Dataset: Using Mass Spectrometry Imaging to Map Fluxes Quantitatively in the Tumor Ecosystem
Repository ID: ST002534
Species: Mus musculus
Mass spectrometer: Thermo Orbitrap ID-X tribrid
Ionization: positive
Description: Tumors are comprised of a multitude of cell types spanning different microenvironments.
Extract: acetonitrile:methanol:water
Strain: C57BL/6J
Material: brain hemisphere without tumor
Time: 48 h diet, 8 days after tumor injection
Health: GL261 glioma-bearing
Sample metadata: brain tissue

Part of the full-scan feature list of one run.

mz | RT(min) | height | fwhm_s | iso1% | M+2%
600.922 | 7.24 | 5.9e3 | 15 | - | -
116.037 | 7.24 | 3.2e3 | 18 | - | -
176.971 | 7.27 | 3.1e4 | 9 | - | -
338.084 | 7.27 | 1.6e4 | 7 | - | -
450.019 | 7.27 | 1.3e4 | 13 | - | -
335.074 | 7.27 | 1.2e4 | 11 | - | -
102.045 | 7.27 | 9.7e3 | 9 | - | -
120.065 | 7.27 | 8.0e3 | 13 | - | -
97.028 | 7.27 | 7.3e3 | 9 | - | -
241.155 | 7.27 | 6.4e3 | 90 | - | -
481.885 | 7.27 | 5.8e3 | 13 | - | -
118.065 | 7.27 | 5.2e3 | 74 | - | -
195.088 | 7.27 | 3.7e3 | 15 | - | -
107.081 | 7.30 | 4.9e4 | 7 | - | -
152.074 | 7.30 | 4.4e4 | 17 | - | -
379.937 | 7.30 | 3.9e4 | 18 | - | -
151.070 | 7.30 | 3.3e4 | 11 | - | -
90.074 | 7.30 | 2.9e4 | 7 | - | -
135.065 | 7.30 | 2.6e4 | 7 | - | -
89.070 | 7.30 | 2.0e4 | 5 | - | -
190.107 | 7.30 | 1.8e4 | 13 | - | -
133.078 | 7.30 | 1.8e4 | 9 | - | -
148.080 | 7.30 | 1.7e4 | 7 | - | -
133.058 | 7.30 | 1.6e4 | 7 | - | -
86.051 | 7.30 | 1.5e4 | 11 | - | -
134.062 | 7.30 | 1.5e4 | 9 | - | -
148.060 | 7.30 | 9.5e3 | 13 | - | -
72.081 | 7.30 | 6.9e3 | 46 | - | -
260.117 | 7.30 | 4.9e3 | 20 | - | -
465.078 | 7.30 | 4.6e3 | 9 | - | -
644.141 | 7.30 | 4.0e3 | 9 | - | -
203.183 | 7.30 | 3.1e3 | 11 | - | -
171.113 | 7.33 | 6.0e4 | 137 | - | -
89.051 | 7.33 | 4.6e4 | 15 | - | -
147.121 | 7.33 | 4.1e4 | 15 | - | -
734.570 | 7.33 | 2.6e4 | 60 | 51 | 20
79.041 | 7.33 | 2.4e4 | 13 | - | -
146.116 | 7.33 | 1.8e4 | 15 | - | -
401.918 | 7.33 | 1.4e4 | 13 | - | -
422.979 | 7.33 | 1.3e4 | 20 | - | -
89.050 | 7.33 | 9.1e3 | 13 | - | -
279.047 | 7.33 | 7.7e3 | 7 | - | -
293.084 | 7.33 | 6.7e3 | 7 | - | -
221.077 | 7.33 | 4.7e3 | 16 | - | -
338.076 | 7.36 | 8.3e4 | 9 | - | -
198.097 | 7.36 | 8.0e4 | 9 | - | -
341.086 | 7.36 | 3.8e4 | 9 | - | -
299.970 | 7.36 | 3.2e4 | 22 | - | -
237.127 | 7.36 | 2.9e4 | 9 | - | -
760.585 | 7.36 | 2.4e4 | 17 | 43 | -
236.123 | 7.36 | 2.0e4 | 11 | - | -
256.928 | 7.36 | 1.9e4 | 9 | - | -
87.044 | 7.36 | 1.8e4 | 13 | - | -
731.607 | 7.36 | 1.7e4 | 37 | - | -
93.040 | 7.36 | 1.6e4 | 9 | - | -
220.004 | 7.36 | 1.3e4 | 13 | - | -
278.910 | 7.36 | 1.1e4 | 15 | - | -
86.096 | 7.36 | 1.0e4 | 7 | - | -
104.107 | 7.36 | 9.0e3 | 16 | - | -
316.895 | 7.36 | 8.5e3 | 9 | - | -
358.876 | 7.36 | 8.1e3 | 18 | - | -
439.903 | 7.36 | 7.2e3 | 20 | - | -
343.012 | 7.36 | 6.8e3 | 11 | - | -
88.076 | 7.36 | 6.6e3 | 17 | - | -
124.087 | 7.36 | 6.5e3 | 38 | - | -
313.102 | 7.36 | 6.5e3 | 17 | - | -
461.885 | 7.36 | 5.1e3 | 15 | - | -
194.117 | 7.36 | 4.7e3 | 77 | - | -
338.876 | 7.36 | 4.0e3 | 9 | - | -
353.114 | 7.36 | 3.5e3 | 15 | - | -
219.097 | 7.36 | 3.5e3 | 7 | - | -
313.108 | 7.39 | 7.7e4 | 17 | - | -
383.116 | 7.39 | 5.9e4 | 11 | 14 | -
308.091 | 7.39 | 5.0e4 | 18 | 26 | -
216.087 | 7.39 | 4.1e4 | 9 | - | -
446.164 | 7.39 | 3.0e4 | 7 | - | -
445.161 | 7.39 | 2.8e4 | 7 | - | -
444.157 | 7.39 | 2.7e4 | 7 | - | -
442.151 | 7.39 | 2.4e4 | 7 | - | -
443.154 | 7.39 | 2.4e4 | 7 | - | -
447.167 | 7.39 | 2.3e4 | 7 | 37 | 15
310.098 | 7.39 | 2.1e4 | 18 | - | -
315.114 | 7.39 | 2.0e4 | 18 | - | -
148.060 | 7.39 | 1.9e4 | 9 | - | -
289.039 | 7.39 | 1.7e4 | 9 | - | -
441.147 | 7.39 | 1.7e4 | 7 | - | -
249.046 | 7.39 | 1.2e4 | 11 | - | -
209.073 | 7.39 | 1.1e4 | 7 | - | -
788.617 | 7.39 | 1.1e4 | 22 | - | -
440.144 | 7.39 | 1.1e4 | 7 | - | -
389.136 | 7.39 | 1.0e4 | 7 | - | -
86.060 | 7.39 | 9.3e3 | 21 | - | -
220.100 | 7.39 | 9.1e3 | 7 | - | -
281.030 | 7.39 | 8.8e3 | 7 | - | -
408.076 | 7.39 | 8.0e3 | 7 | - | -
283.019 | 7.39 | 6.6e3 | 7 | - | -
219.026 | 7.39 | 6.1e3 | 9 | - | -
247.042 | 7.39 | 5.5e3 | 7 | - | -
312.099 | 7.39 | 5.3e3 | 11 | - | -
216.084 | 7.39 | 5.2e3 | 11 | - | -
317.990 | 7.39 | 5.2e3 | 18 | - | -
271.105 | 7.39 | 5.1e3 | 28 | - | -
359.936 | 7.39 | 4.1e3 | 13 | - | -
315.103 | 7.39 | 4.0e3 | 11 | - | -
189.123 | 7.39 | 3.9e3 | 44 | - | -
262.077 | 7.39 | 3.7e3 | 7 | - | -
562.155 | 7.42 | 1.8e4 | 13 | - | -
286.029 | 7.42 | 8.7e3 | 7 | - | -
188.070 | 7.42 | 7.9e3 | 48 | - | -
284.080 | 7.42 | 5.4e3 | 15 | - | -
111.074 | 7.42 | 5.3e3 | 17 | - | -
481.116 | 7.42 | 4.9e3 | 11 | - | -
115.049 | 7.42 | 4.4e3 | 32 | - | -
356.887 | 7.42 | 3.0e3 | 11 | - | -
262.051 | 7.45 | 4.4e4 | 32 | - | -
151.071 | 7.45 | 1.8e4 | 11 | - | -
285.121 | 7.45 | 1.5e4 | 13 | - | -
170.092 | 7.45 | 1.3e4 | 17 | - | -
332.086 | 7.45 | 1.2e4 | 9 | - | -
277.053 | 7.45 | 1.1e4 | 11 | - | -
121.086 | 7.45 | 1.1e4 | 24 | - | -
120.065 | 7.45 | 1.0e4 | 13 | - | -
331.083 | 7.45 | 9.9e3 | 11 | - | -
452.084 | 7.45 | 8.7e3 | 8 | - | -
333.089 | 7.45 | 8.3e3 | 11 | - | -
588.087 | 7.45 | 8.1e3 | 9 | - | -
148.080 | 7.45 | 7.5e3 | 15 | - | -
179.048 | 7.45 | 7.3e3 | 11 | - | -
131.118 | 7.45 | 6.9e3 | 20 | - | -
570.250 | 7.45 | 4.7e3 | 8 | - | -
202.228 | 7.45 | 4.7e3 | 49 | - | -
102.127 | 7.48 | 5.1e4 | 8 | - | -
112.051 | 7.48 | 3.6e4 | 22 | - | -
346.041 | 7.48 | 2.3e4 | 9 | - | -
130.159 | 7.48 | 2.0e4 | 23 | - | -
455.095 | 7.48 | 2.0e4 | 9 | - | -
158.154 | 7.48 | 1.8e4 | 28 | - | -
454.091 | 7.48 | 1.4e4 | 9 | - | -
74.096 | 7.48 | 1.2e4 | 27 | - | -
90.073 | 7.48 | 1.1e4 | 8 | - | -
469.049 | 7.48 | 1.1e4 | 8 | - | -
456.098 | 7.48 | 1.1e4 | 9 | - | -
142.948 | 7.48 | 9.5e3 | 11 | - | -
732.610 | 7.48 | 9.5e3 | 60 | - | -
321.952 | 7.48 | 9.4e3 | 19 | - | -
453.088 | 7.48 | 8.5e3 | 9 | - | -
324.053 | 7.48 | 8.3e3 | 13 | - | -
330.079 | 7.48 | 7.6e3 | 8 | - | -
316.904 | 7.48 | 6.8e3 | 17 | - | -
380.858 | 7.48 | 6.0e3 | 15 | - | -
203.139 | 7.48 | 5.9e3 | 61 | - | -
329.076 | 7.48 | 5.7e3 | 7 | - | -
451.081 | 7.48 | 5.5e3 | 8 | - | -
206.154 | 7.48 | 5.3e3 | 92 | - | -
507.034 | 7.48 | 4.7e3 | 7 | - | -
126.066 | 7.48 | 4.5e3 | 22 | - | -
191.066 | 7.48 | 4.5e3 | 8 | - | -
329.156 | 7.48 | 4.5e3 | 8 | - | -
262.046 | 7.48 | 4.2e3 | 28 | - | -
157.074 | 7.48 | 4.0e3 | 13 | - | -
365.207 | 7.48 | 3.2e3 | 40 | - | -
257.149 | 7.48 | 3.2e3 | 21 | - | -
115.069 | 7.48 | 2.8e3 | 15 | - | -
95.060 | 7.51 | 1.2e4 | 11 | - | -
304.161 | 7.51 | 7.2e3 | 10 | - | -
402.155 | 7.51 | 6.3e3 | 12 | - | -
171.149 | 7.51 | 5.1e3 | 100 | - | -
118.123 | 7.51 | 5.0e3 | 25 | - | -
118.086 | 7.51 | 4.6e3 | 37 | - | -
276.196 | 7.51 | 3.9e3 | 23 | - | -
113.107 | 7.51 | 2.8e3 | 27 | - | -
440.824 | 7.51 | 2.7e3 | 9 | - | -
91.029 | 7.55 | 8.0e4 | 37 | - | -
399.145 | 7.55 | 4.8e4 | 13 | 27 | -
136.062 | 7.55 | 3.4e4 | 29 | - | -
404.161 | 7.55 | 2.2e4 | 13 | 38 | -
133.080 | 7.55 | 1.8e4 | 15 | - | -
84.081 | 7.55 | 1.4e4 | 8 | - | -
123.100 | 7.55 | 1.1e4 | 24 | - | -
114.091 | 7.55 | 8.7e3 | 10 | - | -
300.892 | 7.55 | 8.3e3 | 15 | - | -
338.886 | 7.55 | 6.2e3 | 15 | - | -
262.140 | 7.55 | 6.1e3 | 13 | - | -
226.029 | 7.55 | 6.0e3 | 8 | - | -
280.060 | 7.55 | 5.5e3 | 10 | - | -
132.066 | 7.55 | 3.3e3 | 11 | - | -
245.027 | 7.58 | 3.2e4 | 10 | - | -
104.037 | 7.58 | 2.5e4 | 96 | - | -
80.049 | 7.58 | 2.4e4 | 61 | - | -
203.086 | 7.58 | 1.4e4 | 93 | - | -
220.925 | 7.58 | 1.3e4 | 15 | - | -
132.102 | 7.58 | 8.7e3 | 19 | - | -
403.158 | 7.58 | 7.1e3 | 13 | - | -
243.026 | 7.58 | 6.6e3 | 15 | - | -
240.071 | 7.58 | 6.4e3 | 8 | - | -
224.078 | 7.58 | 5.8e3 | 15 | - | -
164.930 | 7.58 | 5.7e3 | 35 | - | -
245.057 | 7.58 | 5.6e3 | 8 | - | -
234.147 | 7.58 | 5.0e3 | 12 | - | -
163.133 | 7.58 | 4.9e3 | 67 | - | -
